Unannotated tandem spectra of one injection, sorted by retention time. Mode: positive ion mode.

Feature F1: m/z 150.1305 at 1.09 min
107.076; I=215
115.057; I=128
116.933; I=303
117.069; I=148
117.938; I=212
118.063; I=155
120.084; I=272
134.096; I=999
134.943; I=138
135.105; I=713
135.132; I=71
136.111; I=299
136.177; I=54
150.131; I=215

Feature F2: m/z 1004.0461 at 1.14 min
329.960; I=58
710.239; I=109
778.711; I=156
861.786; I=158
927.467; I=76
943.988; I=999
944.111; I=140
944.961; I=191
945.012; I=98
945.193; I=85
945.291; I=102
945.818; I=120
945.983; I=71
949.070; I=111
949.340; I=91
951.113; I=42

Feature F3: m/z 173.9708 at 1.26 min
96.994; I=212
97.957; I=693
98.967; I=147
99.043; I=208
106.963; I=538
115.970; I=567
116.931; I=383
116.993; I=179
117.935; I=212
120.925; I=306
120.944; I=163
124.078; I=196
124.975; I=265
126.972; I=232
128.985; I=188
131.953; I=469
132.955; I=151
133.979; I=999
134.945; I=224
135.943; I=175
135.985; I=118
136.948; I=444
138.953; I=864
139.002; I=171
139.949; I=98
140.956; I=253
142.984; I=212
143.951; I=257
143.982; I=281
144.133; I=73
145.950; I=224
156.930; I=139
156.962; I=958
157.962; I=257
158.963; I=220

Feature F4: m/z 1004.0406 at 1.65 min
168.000; I=133
301.179; I=156
735.752; I=45
800.114; I=45
802.779; I=136
811.690; I=114
830.876; I=122
905.788; I=128
916.842; I=142
943.248; I=48
943.990; I=999
944.135; I=88
944.410; I=136
944.982; I=85
945.037; I=111
945.487; I=111
945.995; I=128
949.511; I=54

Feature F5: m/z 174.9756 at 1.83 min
109.987; I=72
120.928; I=77
120.935; I=63
120.953; I=134
122.948; I=478
124.971; I=107
126.972; I=66
128.955; I=110
130.027; I=80
131.935; I=66
131.960; I=33
133.978; I=195
134.940; I=104
134.977; I=90
136.945; I=87
137.943; I=65
138.952; I=514
139.947; I=84
140.960; I=161
142.989; I=126
143.944; I=30
143.982; I=118
150.958; I=87
152.971; I=96
153.974; I=93
156.963; I=452
157.816; I=76
157.960; I=58
157.967; I=104
158.970; I=343
166.959; I=162
167.964; I=54
168.971; I=88
170.964; I=80
172.962; I=72
174.973; I=999

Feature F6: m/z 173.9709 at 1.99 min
88.956; I=299
96.995; I=130
97.958; I=132
106.961; I=147
108.960; I=134
110.003; I=108
112.958; I=106
113.943; I=160
114.968; I=141
115.969; I=381
116.933; I=134
117.933; I=102
118.936; I=100
122.950; I=85
124.977; I=152
127.947; I=134
128.944; I=97
133.977; I=108
134.037; I=147
134.944; I=95
135.943; I=113
138.952; I=529
142.986; I=282
143.982; I=150
148.973; I=111
152.952; I=91
153.017; I=100
155.971; I=165
156.962; I=999
157.962; I=163
159.151; I=87
162.990; I=93
163.909; I=139
163.968; I=169
165.956; I=130
172.142; I=117

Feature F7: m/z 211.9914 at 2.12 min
84.960; I=167
97.958; I=201
115.966; I=323
116.931; I=93
116.967; I=201
117.966; I=173
119.869; I=119
124.973; I=317
125.974; I=187
133.885; I=79
133.979; I=999
134.102; I=150
134.954; I=167
134.977; I=141
136.927; I=96
139.133; I=122
142.987; I=402
143.985; I=150
146.051; I=167
152.952; I=127
163.962; I=209
166.965; I=207
168.922; I=147
170.928; I=127
171.960; I=161
172.963; I=164
173.878; I=108
174.972; I=136
181.003; I=139
183.087; I=190
188.934; I=159
194.905; I=62
196.947; I=82
208.030; I=139

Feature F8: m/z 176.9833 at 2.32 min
89.939; I=151
101.949; I=172
114.980; I=174
120.935; I=125
120.955; I=151
121.946; I=138
122.949; I=284
123.952; I=198
124.946; I=127
126.971; I=195
136.956; I=127
138.963; I=759
139.952; I=130
140.960; I=559
141.058; I=94
141.960; I=146
145.090; I=120
150.051; I=117
150.956; I=424
152.954; I=138
156.961; I=552
157.961; I=359
158.971; I=999
166.965; I=125
168.968; I=229
170.969; I=101
174.975; I=552
176.981; I=622

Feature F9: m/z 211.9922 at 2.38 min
97.994; I=88
106.966; I=127
109.110; I=140
115.968; I=752
124.974; I=286
125.970; I=154
131.004; I=195
132.904; I=96
133.943; I=182
133.980; I=999
134.067; I=130
134.940; I=297
135.938; I=130
135.978; I=156
136.940; I=213
142.014; I=187
142.984; I=299
143.989; I=143
149.102; I=154
151.059; I=166
152.952; I=341
163.028; I=107
164.909; I=107
164.963; I=159
165.009; I=143
169.052; I=114
172.967; I=169
182.931; I=154
185.947; I=130
186.934; I=146
186.966; I=104
191.073; I=127
194.908; I=122
195.904; I=130
200.933; I=130
203.946; I=109

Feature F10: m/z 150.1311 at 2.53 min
96.082; I=130
106.071; I=132
120.083; I=87
120.924; I=60
121.088; I=136
128.987; I=89
134.094; I=447
134.938; I=107
135.104; I=999
135.978; I=65
136.111; I=145
141.974; I=83
148.109; I=165
150.129; I=286

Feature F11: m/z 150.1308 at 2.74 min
104.050; I=124
106.067; I=111
107.082; I=111
108.079; I=132
112.922; I=111
116.935; I=128
120.085; I=202
122.097; I=102
128.971; I=111
129.023; I=115
132.084; I=74
134.097; I=745
134.947; I=119
135.105; I=999
135.143; I=106
136.108; I=185
138.950; I=98
141.993; I=87
150.127; I=232

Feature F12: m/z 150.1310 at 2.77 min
94.064; I=104
106.063; I=149
108.081; I=110
116.007; I=130
118.067; I=104
120.081; I=78
121.083; I=130
134.097; I=440
134.940; I=125
135.030; I=140
135.104; I=999
136.105; I=192
136.138; I=52
150.128; I=229

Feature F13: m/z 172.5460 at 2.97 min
84.956; I=194
97.992; I=167
106.963; I=201
112.952; I=224
115.971; I=266
116.931; I=365
116.989; I=235
117.929; I=175
120.956; I=213
124.973; I=285
125.062; I=76
130.966; I=175
131.934; I=160
133.981; I=460
134.943; I=228
135.005; I=239
135.996; I=224
138.952; I=832
140.076; I=76
142.979; I=186
143.143; I=80
148.978; I=190
152.960; I=251
152.993; I=110
154.986; I=179
156.963; I=999
157.089; I=220
157.969; I=152
164.154; I=61
166.957; I=232
168.925; I=140
170.962; I=205

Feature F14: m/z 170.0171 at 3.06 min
108.902; I=123
110.968; I=181
112.962; I=141
116.933; I=484
124.975; I=181
132.909; I=141
134.942; I=999
135.036; I=218
135.938; I=55
141.988; I=159
144.961; I=202
146.997; I=147
152.037; I=132
152.956; I=349
153.954; I=74
168.065; I=141

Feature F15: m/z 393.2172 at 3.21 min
142.943; I=91
149.024; I=240
179.065; I=122
195.080; I=113
196.194; I=98
236.940; I=93
241.938; I=111
249.936; I=109
252.909; I=87
253.032; I=147
254.885; I=91
260.890; I=80
270.923; I=65
270.959; I=115
271.156; I=78
278.998; I=71
279.165; I=95
282.941; I=96
285.858; I=102
287.182; I=78
294.916; I=82
295.915; I=64
297.904; I=111
299.124; I=80
302.891; I=71
307.128; I=76
319.855; I=106
327.153; I=67
328.901; I=84
344.379; I=71
346.869; I=111
354.884; I=118
356.896; I=106
356.930; I=100
370.900; I=124
393.211; I=999

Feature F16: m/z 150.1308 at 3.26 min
108.077; I=59
116.932; I=108
117.082; I=61
118.064; I=54
120.082; I=300
122.100; I=83
132.084; I=77
132.150; I=51
133.085; I=57
134.098; I=462
135.104; I=999
136.089; I=22
136.109; I=155
150.128; I=286

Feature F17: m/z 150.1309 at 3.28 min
94.041; I=32
106.067; I=88
107.074; I=88
110.974; I=60
120.081; I=250
121.088; I=66
122.095; I=71
134.096; I=508
134.944; I=104
135.105; I=999
136.109; I=180
150.130; I=169

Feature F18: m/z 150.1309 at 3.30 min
91.054; I=78
93.069; I=107
94.068; I=74
97.960; I=96
106.064; I=128
107.047; I=87
107.078; I=100
108.081; I=93
108.995; I=99
116.001; I=71
116.930; I=71
118.064; I=87
120.080; I=186
122.018; I=88
123.098; I=104
133.895; I=46
134.095; I=367
134.942; I=70
135.105; I=999
136.061; I=54
136.106; I=228
136.938; I=33
136.993; I=36
137.105; I=84
148.115; I=78
150.129; I=236

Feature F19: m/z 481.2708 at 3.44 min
101.953; I=566
203.094; I=760
221.091; I=641
229.916; I=939
249.091; I=880
252.141; I=775
260.090; I=566
272.942; I=656
283.940; I=596
295.070; I=522
303.831; I=834
310.875; I=477
315.874; I=700
319.115; I=611
323.052; I=865
331.158; I=700
336.916; I=984
337.870; I=596
358.862; I=611
362.175; I=611
364.068; I=537
364.353; I=880
368.207; I=566
371.081; I=850
386.077; I=537
387.165; I=492
391.689; I=715
391.862; I=820
400.816; I=969
408.105; I=909
413.255; I=999
436.828; I=581
437.236; I=537
441.282; I=894
459.804; I=596
479.313; I=775

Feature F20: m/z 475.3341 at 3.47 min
133.090; I=267
149.042; I=310
150.043; I=329
151.032; I=273
152.946; I=248
170.967; I=329
199.036; I=242
199.058; I=236
200.067; I=267
207.070; I=999
211.090; I=335
213.029; I=347
216.107; I=304
223.065; I=813
224.061; I=577
225.056; I=273
229.117; I=329
241.062; I=254
242.917; I=292
255.088; I=285
261.070; I=273
279.025; I=310
313.202; I=385
313.227; I=279
339.074; I=323
342.903; I=267
343.954; I=298
360.991; I=267
361.176; I=248
362.418; I=453
374.046; I=347
388.858; I=490
430.165; I=267
433.196; I=248
469.167; I=341
473.312; I=559

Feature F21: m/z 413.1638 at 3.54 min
117.068; I=375
127.039; I=221
129.073; I=238
142.067; I=390
153.056; I=221
170.059; I=303
186.054; I=550
192.069; I=225
200.071; I=535
214.052; I=346
216.065; I=483
217.053; I=268
218.083; I=287
219.072; I=217
220.065; I=234
220.094; I=236
228.066; I=232
230.078; I=308
231.082; I=247
233.055; I=234
234.084; I=253
241.063; I=259
243.076; I=276
244.063; I=999
245.063; I=331
246.075; I=541
249.081; I=491
257.097; I=228
259.072; I=550
264.091; I=325
274.070; I=788
276.082; I=234
288.089; I=308
292.081; I=550
304.123; I=251
306.101; I=274

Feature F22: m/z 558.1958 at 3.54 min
98.061; I=150
130.068; I=190
136.075; I=160
137.108; I=187
144.064; I=180
155.024; I=171
173.032; I=180
174.031; I=162
185.096; I=187
222.066; I=160
231.985; I=169
233.150; I=171
241.034; I=286
249.028; I=193
269.060; I=265
277.044; I=150
283.009; I=184
287.069; I=590
303.127; I=178
303.169; I=184
312.103; I=999
313.125; I=156
334.149; I=150
344.915; I=171
355.120; I=199
358.184; I=229
368.089; I=165
380.102; I=153
384.460; I=175
387.036; I=153
398.107; I=490
400.905; I=162
415.136; I=596
416.139; I=193
418.181; I=165
429.106; I=211

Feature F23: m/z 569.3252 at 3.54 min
117.957; I=866
143.081; I=573
190.898; I=602
191.776; I=279
308.176; I=881
316.922; I=734
320.903; I=500
337.903; I=397
340.968; I=323
341.670; I=279
342.793; I=397
353.910; I=778
357.852; I=764
362.953; I=602
371.867; I=352
380.898; I=382
384.121; I=558
393.851; I=235
397.814; I=308
403.415; I=705
420.745; I=764
425.342; I=969
434.005; I=558
436.820; I=749
443.015; I=646
449.059; I=617
452.985; I=661
464.206; I=441
476.889; I=999
494.175; I=866
508.990; I=397
563.869; I=455

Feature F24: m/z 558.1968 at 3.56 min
98.059; I=97
133.966; I=124
144.063; I=194
145.059; I=110
174.020; I=104
188.081; I=99
208.999; I=104
210.036; I=106
212.112; I=104
235.035; I=193
237.090; I=99
238.059; I=115
241.027; I=229
242.021; I=104
261.025; I=108
263.052; I=113
269.061; I=315
270.060; I=99
271.940; I=103
287.071; I=517
287.142; I=130
312.099; I=999
313.100; I=238
314.109; I=117
343.903; I=108
378.116; I=104
398.102; I=320
401.849; I=103
415.122; I=272
424.148; I=117
437.186; I=106
478.947; I=110
481.133; I=112
482.285; I=115
518.200; I=101
527.147; I=166

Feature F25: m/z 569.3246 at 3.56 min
194.059; I=126
197.079; I=99
203.801; I=104
219.087; I=109
234.118; I=141
299.944; I=151
303.065; I=77
309.999; I=117
312.196; I=139
316.667; I=136
343.114; I=117
353.214; I=154
357.852; I=144
365.140; I=94
390.910; I=121
397.132; I=82
397.183; I=102
402.815; I=62
415.244; I=149
417.290; I=89
430.785; I=131
438.886; I=47
441.165; I=136
449.915; I=94
457.048; I=74
459.139; I=57
461.821; I=139
468.784; I=47
486.064; I=191
489.149; I=79
528.809; I=50
538.884; I=151
563.723; I=139
567.286; I=92
569.316; I=999

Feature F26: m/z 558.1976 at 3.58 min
98.060; I=185
117.019; I=132
141.074; I=119
142.019; I=102
144.065; I=170
145.067; I=114
155.025; I=121
187.055; I=119
215.052; I=106
237.082; I=218
238.071; I=216
241.028; I=158
253.023; I=102
266.055; I=166
267.043; I=164
269.053; I=218
271.058; I=110
273.052; I=205
280.993; I=116
287.069; I=194
308.102; I=112
312.102; I=999
313.101; I=302
314.101; I=153
324.068; I=102
325.076; I=110
351.958; I=123
351.988; I=108
352.059; I=106
352.870; I=123
377.878; I=123
398.113; I=283
415.130; I=198
425.937; I=114
444.826; I=157
482.145; I=116

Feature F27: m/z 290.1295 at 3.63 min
95.026; I=216
97.994; I=136
98.065; I=189
98.098; I=148
109.053; I=192
123.032; I=148
124.038; I=136
132.980; I=201
136.042; I=158
136.075; I=161
140.034; I=204
140.067; I=176
142.059; I=204
150.019; I=999
151.020; I=161
152.032; I=176
154.051; I=291
154.996; I=142
156.064; I=167
161.100; I=139
164.072; I=136
168.029; I=804
169.035; I=155
170.044; I=176
180.022; I=204
191.938; I=303
196.056; I=377
206.057; I=207
209.039; I=173
212.921; I=145
214.930; I=164
228.085; I=164
230.106; I=179
232.938; I=170
237.930; I=186
268.909; I=207

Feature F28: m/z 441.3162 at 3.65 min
116.072; I=807
130.065; I=223
147.072; I=145
160.099; I=165
163.145; I=206
168.140; I=219
185.165; I=999
186.169; I=169
191.060; I=149
200.141; I=142
213.161; I=992
214.160; I=152
227.170; I=236
229.157; I=354
230.164; I=152
243.087; I=192
244.097; I=145
260.909; I=165
273.021; I=196
281.083; I=162
294.154; I=142
304.862; I=152
319.368; I=240
326.880; I=243
329.010; I=240
335.985; I=199
345.236; I=192
346.043; I=155
353.390; I=145
354.404; I=257
370.889; I=192
371.065; I=196
375.121; I=182
381.181; I=186
395.119; I=172
430.921; I=175

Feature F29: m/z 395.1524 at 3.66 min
91.051; I=189
106.065; I=200
117.069; I=242
122.102; I=189
132.080; I=206
142.065; I=209
154.043; I=197
158.061; I=362
159.046; I=268
160.077; I=277
162.056; I=304
170.064; I=357
173.073; I=192
174.055; I=206
175.033; I=239
177.052; I=295
185.075; I=192
186.054; I=489
187.062; I=195
188.041; I=401
188.071; I=999
202.048; I=218
204.062; I=256
204.099; I=206
206.046; I=186
207.030; I=200
215.049; I=212
216.063; I=286
232.062; I=283
232.091; I=248
233.077; I=304
260.062; I=298
260.089; I=197
269.079; I=200
274.094; I=203
306.098; I=271

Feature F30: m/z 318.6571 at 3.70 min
103.055; I=489
109.104; I=225
110.071; I=450
117.996; I=152
118.070; I=206
120.081; I=999
121.088; I=431
130.069; I=225
136.947; I=170
137.129; I=188
141.030; I=200
150.066; I=176
152.052; I=210
152.949; I=161
156.076; I=625
157.084; I=279
159.092; I=364
160.104; I=225
161.113; I=173
170.064; I=267
188.909; I=161
192.065; I=167
194.936; I=179
195.089; I=194
196.138; I=185
201.015; I=179
201.040; I=176
229.060; I=206
230.940; I=206
231.927; I=182
254.917; I=179
257.079; I=228
301.891; I=167
307.128; I=170
307.161; I=200
316.373; I=173

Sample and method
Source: Acropora yongei
Instrument: maXis
Method: C18 UPLC, positive ESI, maXis Q-TOF
Material: coral tissue extract
Extract: 70% methanol
Title: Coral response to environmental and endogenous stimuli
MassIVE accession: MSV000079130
